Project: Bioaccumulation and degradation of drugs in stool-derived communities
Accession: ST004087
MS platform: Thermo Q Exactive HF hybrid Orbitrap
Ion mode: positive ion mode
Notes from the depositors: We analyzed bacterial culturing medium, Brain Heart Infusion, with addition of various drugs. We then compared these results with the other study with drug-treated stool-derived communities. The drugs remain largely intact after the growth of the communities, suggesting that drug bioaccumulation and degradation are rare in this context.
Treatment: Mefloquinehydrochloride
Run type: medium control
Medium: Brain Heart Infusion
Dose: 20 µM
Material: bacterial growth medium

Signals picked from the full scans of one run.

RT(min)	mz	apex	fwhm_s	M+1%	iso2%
0.74	259.165	1.5e6	11	-	-
0.74	370.234	1.3e6	7	-	-
0.74	309.156	1.0e6	4	-	-
0.74	301.048	8.2e5	4	-	-
0.74	196.058	7.3e5	3	-	-
0.74	296.069	6.7e5	4	-	-
0.74	169.977	4.5e5	9	-	-
0.74	211.144	4.3e5	11	-	-
0.74	338.342	4.2e5	7	-	-
0.74	469.302	3.5e5	3	-	-
0.74	156.066	4.3e6	3	-	-
0.74	139.988	1.5e6	13	-	-
0.74	159.113	1.4e6	7	-	-
0.74	211.126	1.0e6	6	-	-
0.74	198.113	9.3e5	9	-	-
0.74	342.075	8.6e5	4	-	-
0.74	237.123	7.5e5	4	-	-
0.74	206.173	6.8e5	5	-	-
0.74	291.134	6.1e5	6	-	-
0.74	141.983	5.9e5	11	-	-
0.74	140.996	5.9e5	17	-	-
0.74	335.033	5.3e5	7	-	-
0.74	143.959	4.9e5	5	-	-
0.74	680.480	4.1e5	9	-	-
0.74	179.118	3.9e5	7	-	-
0.74	287.197	3.6e5	6	-	-
0.74	270.181	3.5e5	11	-	-
0.74	225.143	3.3e5	3	-	-
0.75	247.108	6.6e5	5	-	-
0.75	439.132	5.1e5	3	-	-
0.75	202.108	3.8e5	6	-	-
0.76	296.135	8.3e5	6	-	-
0.76	212.092	5.9e5	7	-	-
0.76	163.087	4.9e5	6	-	-
0.76	345.079	4.3e5	3	-	-
0.76	266.150	3.8e5	7	-	-
0.76	196.097	3.3e5	11	-	-
0.77	169.076	4.5e6	3	-	-
0.77	227.154	3.5e6	6	17	-
0.77	291.155	1.2e6	5	-	-
0.77	252.123	8.2e5	5	-	-
0.77	70.066	6.2e5	13	-	-
0.77	99.014	3.5e5	7	-	-
0.77	178.086	3.4e5	6	-	-
0.77	184.986	3.4e6	18	7	-
0.77	98.512	3.4e6	21	-	-
0.77	158.081	2.1e6	5	9	-
0.77	200.996	1.2e6	13	-	-
0.77	287.889	9.1e5	11	-	-
0.77	130.159	6.4e5	8	-	-
0.77	184.097	6.1e5	7	-	-
0.77	359.266	5.4e5	5	-	-
0.77	110.522	5.1e5	10	-	-
0.77	280.181	4.9e5	6	-	-
0.77	112.018	4.1e5	5	-	-
0.77	305.900	4.0e5	12	-	-
0.77	283.165	3.3e5	7	-	-
0.78	205.170	4.0e6	6	-	-
0.78	176.092	2.6e6	2	-	-
0.78	180.102	1.0e6	5	-	-
0.78	235.108	7.7e5	8	-	-
0.78	358.057	7.5e5	5	-	-
0.78	261.145	6.8e5	8	-	-
0.78	269.113	6.2e5	3	-	-
0.78	227.996	4.6e5	2	-	-
0.79	130.086	2.0e6	6	-	-
0.79	328.915	1.6e6	13	-	-
0.79	215.139	1.1e6	5	-	-
0.79	317.030	1.1e6	5	-	-
0.79	455.287	4.3e5	5	-	-
0.79	376.059	3.3e5	6	-	-
0.79	60.045	3.2e6	25	-	-
0.79	257.150	2.2e6	4	13	-
0.79	197.092	1.8e6	3	-	-
0.79	280.043	9.9e5	4	-	-
0.79	210.113	8.8e5	6	-	-
0.79	234.134	7.8e5	3	-	-
0.79	425.972	7.8e5	5	-	-
0.79	336.190	7.5e5	6	-	-
0.79	238.107	7.3e5	7	-	-
0.79	246.134	5.8e5	7	-	-
0.79	171.113	5.7e5	5	-	-
0.79	327.155	5.7e5	4	-	-
0.79	214.107	4.2e5	11	-	-
0.79	442.274	4.2e5	4	-	-
0.79	268.129	3.7e5	5	-	-
0.79	439.984	3.7e5	5	-	-
0.80	168.113	1.4e6	4	-	-
0.80	321.070	1.2e6	4	19	-
0.80	493.266	9.1e5	4	34	-
0.80	255.134	8.7e5	7	-	-
0.80	252.134	4.0e5	7	-	-
0.80	303.155	4.0e5	5	-	-
0.80	236.053	3.8e5	4	-	-
0.81	110.065	2.3e6	4	-	-
0.81	180.990	1.8e6	16	-	-
0.81	437.117	1.5e6	4	24	-
0.81	194.104	6.4e5	5	-	-
0.81	396.213	6.2e5	4	-	-
0.81	241.118	4.6e5	9	-	-
0.81	345.222	3.8e5	8	-	-
0.81	378.201	3.5e5	6	-	-
0.81	123.097	3.4e5	4	-	-
0.81	327.134	3.2e5	8	-	-
0.81	159.969	1.9e6	15	-	-
0.81	299.033	1.8e6	5	-	-
0.81	257.165	1.6e6	7	19	-
0.81	252.150	1.5e6	6	24	-
0.81	271.165	1.5e6	7	-	-
0.81	116.144	1.5e6	16	-	-
0.81	183.989	1.3e6	16	-	-
0.81	423.103	1.1e6	4	22	-
0.81	441.271	1.1e6	6	-	-
0.81	113.035	9.8e5	4	-	-
0.81	129.066	8.6e5	4	-	-
0.81	279.133	6.2e5	6	-	-
0.81	95.061	5.6e5	12	-	-
0.81	200.085	4.6e5	3	-	-
0.81	464.128	4.4e5	2	-	-
0.81	267.133	4.4e5	5	-	-
0.81	270.017	3.9e5	3	-	-
0.81	536.106	3.8e5	2	-	-
0.81	152.143	3.6e5	6	-	-
0.81	387.088	3.6e5	3	-	-
0.81	219.174	3.5e5	4	-	-
0.81	148.060	3.5e5	23	-	-
0.82	138.995	2.8e6	16	-	-
0.82	245.150	1.7e6	6	14	-
0.82	266.165	1.3e6	6	-	-
0.82	313.144	7.4e5	101	-	-
0.82	192.077	6.6e5	4	-	-
0.82	249.006	4.7e5	2	-	-
0.82	366.200	4.6e5	5	-	-
0.82	274.274	4.3e5	6	-	-
0.82	253.118	3.5e5	7	-	-
0.82	237.135	3.4e5	4	-	-
0.83	187.108	7.1e5	5	-	-
0.83	89.507	6.6e5	14	-	-
0.83	255.171	5.0e5	6	-	-
0.83	307.979	4.1e5	3	-	-
0.83	344.218	3.0e6	8	-	-
0.83	197.111	2.5e6	6	-	-
0.83	113.964	1.9e6	22	-	-
0.83	285.017	1.6e6	5	-	-
0.83	97.969	1.4e6	15	-	-
0.83	192.158	1.3e6	5	-	-
0.83	480.155	1.2e6	3	15	-
0.83	192.069	1.2e6	6	-	-
0.83	152.071	1.1e6	6	-	-
0.83	433.242	1.1e6	7	33	-
0.83	277.140	1.1e6	5	-	-
0.83	326.044	1.1e6	5	-	-
0.83	266.090	1.0e6	5	-	-
0.83	340.059	1.0e6	5	22	-
0.83	328.177	7.9e5	3	-	-
0.83	223.988	6.7e5	13	-	-
0.83	139.963	6.3e5	11	-	-
0.83	294.054	5.7e5	5	-	-
0.83	153.102	5.5e5	6	-	-
0.83	252.084	5.0e5	3	-	-
0.83	285.145	4.4e5	8	-	-
0.83	226.012	4.2e5	15	-	-
0.83	179.079	3.5e5	3	-	-
0.83	277.121	3.5e5	3	-	-
0.83	282.054	3.4e5	5	-	-
0.83	167.154	3.4e5	15	-	-
0.83	300.036	3.2e5	3	-	-
0.83	287.033	3.2e5	5	-	-
0.84	115.087	1.6e6	5	-	-
0.84	477.244	1.2e6	4	-	-
0.84	509.181	9.7e5	4	25	-
0.84	280.038	7.2e5	4	-	-
0.84	239.103	4.0e5	4	-	-
0.85	466.141	9.0e5	5	-	-
0.85	109.023	5.4e5	2	-	-
0.86	398.022	1.1e6	6	-	-
0.86	283.109	5.7e5	3	-	-
0.86	305.113	4.0e5	9	-	-
0.86	328.059	1.2e6	7	-	-
0.86	224.012	8.0e5	16	-	-
0.86	158.101	5.6e5	5	-	-
0.86	337.140	4.9e5	5	-	-
0.86	368.218	3.6e5	5	-	-
0.87	136.062	3.9e6	6	6	-
0.87	99.056	3.0e6	5	-	-
0.87	170.081	1.6e6	6	-	-
0.87	268.166	1.3e6	7	-	-
0.87	455.261	9.8e5	4	17	-
0.87	245.096	9.4e5	2	-	-
0.87	74.523	8.8e5	6	-	-
0.87	254.150	7.1e5	7	-	-
0.87	481.139	7.0e5	3	-	-
0.87	113.108	6.0e5	8	-	-
0.87	74.525	5.5e5	6	-	-
0.87	284.101	5.0e5	4	-	-
0.87	491.259	4.7e5	6	-	-
0.87	594.143	3.4e5	2	-	-
0.87	156.175	3.3e5	8	-	-
0.88	323.080	1.8e6	6	14	13
0.88	141.102	6.8e5	6	-	-
